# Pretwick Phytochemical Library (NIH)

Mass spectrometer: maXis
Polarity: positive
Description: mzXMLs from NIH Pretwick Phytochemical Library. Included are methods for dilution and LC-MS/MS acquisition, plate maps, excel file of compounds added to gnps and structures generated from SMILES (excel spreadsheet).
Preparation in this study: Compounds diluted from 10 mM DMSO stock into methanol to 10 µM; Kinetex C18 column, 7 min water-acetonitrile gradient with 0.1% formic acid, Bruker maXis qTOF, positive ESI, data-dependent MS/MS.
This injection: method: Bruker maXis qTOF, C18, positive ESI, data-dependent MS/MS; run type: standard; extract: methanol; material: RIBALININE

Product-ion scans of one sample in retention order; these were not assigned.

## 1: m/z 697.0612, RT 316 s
+++ >30%	290.1390 / 350.1258
++ 5-30%	135.0047 / 205.0722 / 220.9770 / 273.1316 / 291.1399 / 293.1035 / 294.1016 / 309.1066 / 348.1755 / 349.4095 / 351.1256 / 370.1618

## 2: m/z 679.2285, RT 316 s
+++ >30%	350.1249
++ 5-30%	120.9863 / 132.8626 / 147.1165 / 257.1046 / 274.1781 / 274.9696 / 275.9804 / 283.1282 / 293.1024 / 294.1069 / 295.1075 / 351.1273 / 551.5961

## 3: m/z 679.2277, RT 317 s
+++ >30%	350.1253 / 351.1314
++ 5-30%	107.9645 / 206.8780 / 290.1567 / 293.1015 / 294.0999 / 318.0977 / 353.1363 / 415.0915 / 543.7436 / 567.9927 / 604.1787 / 677.4327

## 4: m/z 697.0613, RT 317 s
+++ >30%	350.1243 / 371.1653
++ 5-30%	205.0768 / 220.0963 / 241.0373 / 255.1968 / 348.1869 / 351.1321 / 353.1363 / 370.1579 / 371.1252 / 373.1563 / 583.0181 / 622.4471

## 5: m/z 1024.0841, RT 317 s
+++ >30%	350.1280 / 351.1307 / 370.1607
++ 5-30%	293.1043 / 294.1102 / 314.9851 / 366.0945 / 371.1660 / 500.7305
+ <5%	108.9482 / 232.8910 / 315.1123 / 324.0927 / 490.0195

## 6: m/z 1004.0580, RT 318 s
+++ >30%	350.1263
++ 5-30%	293.1028 / 294.1092 / 351.1295 / 352.1299
+ <5%	259.1097 / 350.6910 / 368.1397 / 565.1292 / 632.7109

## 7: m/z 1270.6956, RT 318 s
+++ >30%	350.1248 / 351.1284
++ 5-30%	226.9519 / 265.8422 / 293.1090 / 311.1115 / 322.8006 / 352.1391 / 370.1826 / 943.8685 / 943.9711 / 945.9608 / 1046.3352 / 1185.6052

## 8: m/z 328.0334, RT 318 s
+++ >30%	142.0659 / 144.0807 / 256.0993 / 257.1072 / 271.1226 / 283.1226
++ 5-30%	130.0651 / 157.0755 / 166.0650 / 167.0736 / 268.1010 / 269.1067 / 281.1079 / 284.1265

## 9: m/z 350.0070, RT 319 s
+++ >30%	205.0730 / 206.0813 / 207.0819 / 290.1390
++ 5-30%	162.0570 / 176.0682 / 188.0737 / 190.0519 / 191.0553 / 192.0610 / 204.0652 / 272.1291 / 291.1438 / 292.1415

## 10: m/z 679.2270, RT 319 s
+++ >30%	293.1101 / 350.1275 / 351.1243
++ 5-30%	147.0732 / 177.1163 / 311.1467 / 354.2031 / 394.2222 / 500.2231 / 509.6910 / 591.1585 / 618.0633 / 631.3401 / 679.2181

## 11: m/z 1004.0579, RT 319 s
+++ >30%	350.1244 / 351.1258
++ 5-30%	174.9457 / 198.1241 / 211.1394 / 215.8007 / 218.9257 / 293.0921 / 293.1220 / 346.0103 / 350.3666 / 352.1388 / 380.8543 / 675.9800

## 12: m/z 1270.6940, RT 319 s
+++ >30%	350.1249 / 351.1284
++ 5-30%	247.3007 / 350.0463 / 350.0836 / 604.8983 / 684.8472 / 697.8304 / 725.3735 / 766.0892 / 874.2599 / 900.0045 / 904.8893 / 943.9976

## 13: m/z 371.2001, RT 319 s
+++ >30%	268.2634
++ 5-30%	104.9023 / 143.8757 / 149.1660 / 186.9298 / 187.9135 / 217.1741 / 252.8938 / 269.2671 / 305.1056 / 327.1959 / 336.2144

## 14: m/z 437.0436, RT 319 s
+++ >30%	154.0277 / 177.2302 / 218.8963 / 222.0821 / 222.9698 / 242.8763 / 259.1738 / 277.0000 / 304.1198 / 349.6889 / 371.3056 / 393.7600 / 395.1751 / 435.2277

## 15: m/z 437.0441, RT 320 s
+++ >30%	101.0548 / 139.0327 / 157.0594 / 160.9735 / 184.0888 / 249.9272 / 254.0090 / 259.9818 / 289.9709 / 303.1228 / 316.8847 / 353.0240 / 362.9160 / 370.3089

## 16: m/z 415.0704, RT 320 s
+++ >30%	119.0861
++ 5-30%	98.0701 / 103.0574 / 107.0823 / 115.0495 / 117.0717 / 120.0888 / 129.0611 / 135.0791 / 135.1227 / 172.1274 / 215.0907 / 250.9666 / 307.1258

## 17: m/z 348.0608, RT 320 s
+++ >30%	118.0706 / 144.0476 / 162.0536 / 190.0488 / 191.0578 / 205.0738 / 206.0812 / 218.0842 / 290.1388 / 291.1436
++ 5-30%	147.0402 / 176.0676 / 220.0549 / 230.0799

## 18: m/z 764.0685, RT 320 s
+++ >30%	437.1922
++ 5-30%	192.9725 / 218.1577 / 268.0958 / 303.1312 / 407.1737 / 422.2669 / 438.1915 / 439.2007 / 453.1696 / 454.1646 / 565.1265 / 646.8060 / 654.6806

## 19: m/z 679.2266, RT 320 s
+++ >30%	98.8818 / 437.1912
++ 5-30%	124.0751 / 201.9608 / 247.2443 / 323.8240 / 354.2029 / 436.3118 / 439.1851 / 449.1892 / 460.0954 / 558.0847 / 592.0876 / 657.7754

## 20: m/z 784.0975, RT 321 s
+++ >30%	437.1935 / 438.1946
++ 5-30%	158.9647 / 195.8057 / 259.0071 / 335.1239 / 340.9200 / 345.9250 / 352.9305 / 356.9012 / 408.4920 / 411.4707 / 437.0105 / 780.3895

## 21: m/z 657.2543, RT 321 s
+++ >30%	118.0966 / 119.0806 / 150.9701 / 156.0224 / 175.1326 / 210.9976 / 308.8898 / 319.0638 / 342.3289 / 363.1739 / 373.9640 / 437.1964 / 438.1960 / 459.8436

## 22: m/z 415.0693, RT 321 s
+++ >30%	119.0861
++ 5-30%	103.0541 / 107.0858 / 120.0881 / 135.0794
+ <5%	97.9794 / 98.1075 / 104.0644 / 111.0457 / 122.0306 / 133.0674 / 133.1012 / 147.0754 / 156.0944

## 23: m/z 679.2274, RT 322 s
+++ >30%	296.1066 / 437.1960 / 438.1967 / 677.4470
++ 5-30%	237.0031 / 247.0657 / 393.8661 / 409.0671 / 432.8388 / 441.1891 / 517.1313 / 537.3850 / 543.1260 / 579.3374

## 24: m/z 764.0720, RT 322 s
+++ >30%	437.1892 / 438.1921
++ 5-30%	193.0581 / 203.0029 / 204.9528 / 279.8923 / 439.2016 / 443.3070 / 453.1670 / 458.1589 / 471.9489 / 612.1343 / 627.1107 / 762.1216

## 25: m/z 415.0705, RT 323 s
+++ >30%	119.0859
++ 5-30%	99.0105 / 103.0553 / 105.1428 / 107.0835 / 120.0879 / 135.0800 / 211.0292 / 217.9959 / 227.0657 / 327.2279 / 328.2079
+ <5%	108.0928 / 136.0843

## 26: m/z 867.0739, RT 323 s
+++ >30%	453.1664 / 454.1701
++ 5-30%	448.6913 / 452.6926 / 455.1623 / 456.1748
+ <5%	208.8175 / 341.7250 / 355.9653 / 366.1381 / 379.0925 / 443.2483 / 462.8828 / 566.1201

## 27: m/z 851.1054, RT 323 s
+++ >30%	437.1936
++ 5-30%	158.8693 / 184.7969 / 344.2536 / 438.1945 / 439.1972
+ <5%	198.9231 / 205.9113 / 407.1854 / 438.0968 / 438.2843 / 441.2895 / 670.6959 / 807.9989

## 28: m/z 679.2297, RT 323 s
+++ >30%	160.9431 / 231.0387 / 266.1568 / 330.9576 / 339.9393 / 361.0338 / 404.8153 / 415.0748 / 437.1859 / 438.1992 / 502.7719 / 559.1756 / 605.1374 / 677.4443

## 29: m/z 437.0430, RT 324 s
+++ >30%	123.0904 / 132.0886 / 243.0901 / 304.0500 / 372.8676
++ 5-30%	259.2856 / 334.2061

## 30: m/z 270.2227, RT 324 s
+++ >30%	158.1897 / 159.1956
++ 5-30%	97.9932 / 121.9580 / 137.0823 / 156.1889 / 158.8191 / 160.2016 / 165.1644

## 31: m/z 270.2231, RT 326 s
+++ >30%	118.1289 / 120.9512 / 146.1067 / 153.9559 / 156.1707 / 158.1894 / 159.1905 / 166.9931 / 173.1600 / 190.0309

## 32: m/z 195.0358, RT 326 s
+++ >30%	95.0492 / 97.9892 / 121.0290 / 121.1001 / 135.0069 / 149.0619 / 150.0617
++ 5-30%	122.0284 / 164.0739
+ <5%	151.9473

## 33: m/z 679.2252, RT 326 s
+++ >30%	263.1941 / 281.1390 / 296.1477 / 320.8579 / 334.1443 / 369.1414 / 404.9474 / 421.2325 / 524.1202 / 565.1497 / 592.0485 / 625.0190 / 677.4293 / 677.4938

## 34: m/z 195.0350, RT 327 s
+++ >30%	121.0298
++ 5-30%	95.0515 / 110.0623 / 118.0576 / 119.0132 / 134.0720 / 143.0507 / 156.9588 / 167.0754

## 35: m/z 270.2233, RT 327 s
+++ >30%	107.0775 / 158.1896 / 159.1906 / 169.0932 / 184.8564 / 196.0953 / 210.1195 / 210.9917
++ 5-30%	123.9708 / 186.9160 / 187.0330 / 193.1051

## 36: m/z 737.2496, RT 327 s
+++ >30%	228.8988 / 246.0282 / 316.8739 / 504.8224 / 528.7782 / 546.7593 / 550.5073 / 560.0184 / 565.1293 / 566.1480 / 580.0083 / 589.4846 / 621.0101 / 724.2260

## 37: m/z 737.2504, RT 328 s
+++ >30%	132.9864 / 226.9486 / 233.1732 / 299.1865 / 317.1678 / 354.9033 / 357.0926 / 378.1933 / 453.1540 / 478.8528 / 491.3811 / 527.0676 / 588.5521 / 667.4317

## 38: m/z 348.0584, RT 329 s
+++ >30%	128.0614 / 197.0746 / 201.1044 / 204.0600 / 205.0717 / 206.0787 / 214.0819 / 224.9472 / 229.0984 / 254.1134 / 258.0915 / 260.2157 / 290.1348 / 298.0928

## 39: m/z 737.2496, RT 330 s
+++ >30%	272.1746 / 342.8849 / 407.2094 / 438.2133 / 439.8397 / 520.8083 / 544.0029 / 554.5914 / 559.7780 / 567.6790 / 617.8100 / 667.8586 / 675.3116 / 735.4633

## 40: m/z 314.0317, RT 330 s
+++ >30%	216.0257 / 231.0540 / 246.0683
++ 5-30%	125.9174 / 128.0052 / 160.0404 / 182.0797 / 183.0289 / 188.0305 / 214.0613 / 227.0461 / 231.7622 / 232.0544 / 261.0255

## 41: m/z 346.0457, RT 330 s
+++ >30%	145.0573 / 146.0634 / 198.2079 / 204.0534 / 205.0759 / 213.0794 / 216.0548 / 228.0984 / 229.1096 / 256.1002 / 282.1109 / 284.0967 / 301.1728 / 314.1552

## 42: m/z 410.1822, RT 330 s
+++ >30%	135.1202 / 144.1143 / 175.9815 / 187.0956 / 195.0987 / 203.0567 / 204.1415 / 204.9357 / 252.1533 / 280.1754 / 298.1100 / 310.2307 / 339.2240 / 373.9790

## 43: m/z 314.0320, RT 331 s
+++ >30%	216.0298 / 231.0516
++ 5-30%	156.0448 / 158.9346 / 162.9365 / 188.0361 / 217.0332 / 227.0688 / 230.0507 / 232.0500 / 246.0792 / 248.0837 / 292.9337 / 299.1456

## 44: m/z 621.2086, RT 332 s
+++ >30%	134.9978 / 160.1035 / 201.9721 / 235.0891 / 307.7540 / 343.0068 / 371.1673 / 437.1894 / 453.1503 / 459.8563 / 555.1451 / 565.1165 / 574.1852 / 619.4277

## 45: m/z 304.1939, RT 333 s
+++ >30%	137.0078 / 173.0816 / 212.2359
++ 5-30%	171.0296 / 188.8695 / 200.1125 / 279.7894 / 287.1344
+ <5%	183.1234

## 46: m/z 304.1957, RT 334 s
+++ >30%	212.2375
++ 5-30%	134.8567 / 140.9140 / 179.1828 / 183.1690 / 212.1236 / 213.2332 / 213.2429 / 222.1679 / 262.1458

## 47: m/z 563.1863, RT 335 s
+++ >30%	112.9584 / 133.0829 / 231.0448 / 251.1904 / 288.9447 / 337.1234 / 399.1848 / 416.2760 / 422.8885 / 430.3828 / 450.1723 / 480.8412 / 481.1861 / 512.8316

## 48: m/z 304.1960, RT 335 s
+++ >30%	149.0250 / 159.0325 / 166.9110 / 212.2383 / 213.2412
++ 5-30%	131.0018 / 131.1203 / 144.0906 / 172.1115 / 216.1487

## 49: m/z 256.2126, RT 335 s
+++ >30%	134.1113 / 137.9226 / 180.0926 / 182.0906 / 191.0118 / 194.0773 / 198.9205
++ 5-30%	242.9088

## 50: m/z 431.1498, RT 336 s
+++ >30%	171.0791 / 191.2346 / 216.0580 / 231.0540 / 240.8828 / 259.1161 / 260.9197 / 312.1832 / 388.3050 / 429.1948
++ 5-30%	422.3079

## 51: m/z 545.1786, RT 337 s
+++ >30%	168.9744 / 250.0879 / 300.8832 / 304.0816 / 318.0765 / 335.1459 / 348.9227 / 381.8804 / 386.4758 / 438.2057 / 446.2079 / 490.2003 / 495.2854 / 543.1638

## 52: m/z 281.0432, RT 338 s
+++ >30%	105.0755 / 133.0595 / 201.0397 / 210.1051 / 214.0119 / 219.1759 / 261.0063
++ 5-30%	108.0235 / 146.1116

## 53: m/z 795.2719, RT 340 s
+++ >30%	265.9522 / 303.2106 / 321.2928 / 395.0162 / 405.8289 / 454.1757 / 550.1802 / 557.0876 / 593.1868 / 642.2526 / 700.1708 / 733.6938 / 789.3825 / 793.5203

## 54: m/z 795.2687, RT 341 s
+++ >30%	128.9571 / 135.0045 / 346.2317 / 351.0628 / 391.8459 / 433.8699 / 475.8434 / 613.4835 / 624.8542 / 645.0293 / 688.0943 / 727.7000 / 765.1292 / 779.1487

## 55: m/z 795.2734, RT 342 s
+++ >30%	128.9526 / 268.7899 / 308.9838 / 343.1394 / 357.2467 / 368.2430 / 449.0999 / 486.3116 / 499.0431 / 590.1028 / 602.6376 / 624.8743 / 700.9871 / 787.1359

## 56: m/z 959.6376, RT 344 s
+++ >30%	107.9656 / 135.0000 / 162.0966 / 187.0606 / 197.9783 / 235.1104 / 312.1303 / 357.1870 / 418.8831 / 466.0313 / 508.8328 / 527.8040 / 834.8325 / 935.9722

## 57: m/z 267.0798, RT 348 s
+++ >30%	98.9854
++ 5-30%	107.0843 / 181.0124 / 185.1189 / 247.1064

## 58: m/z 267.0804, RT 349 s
+++ >30%	98.9846
++ 5-30%	133.0599 / 165.0749 / 168.9639 / 176.8831 / 216.9716 / 222.1146 / 224.9593
+ <5%	158.9396

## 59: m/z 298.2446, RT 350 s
+++ >30%	95.0835 / 156.1791 / 158.1940 / 186.2211 / 187.2264 / 280.1223
++ 5-30%	110.9243

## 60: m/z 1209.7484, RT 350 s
+++ >30%	156.9495 / 233.1157 / 287.1959 / 289.1557 / 290.1471 / 721.2406 / 876.8210
++ 5-30%	133.9822 / 335.2258 / 460.2020 / 530.0974 / 534.8000 / 661.4351 / 991.9952
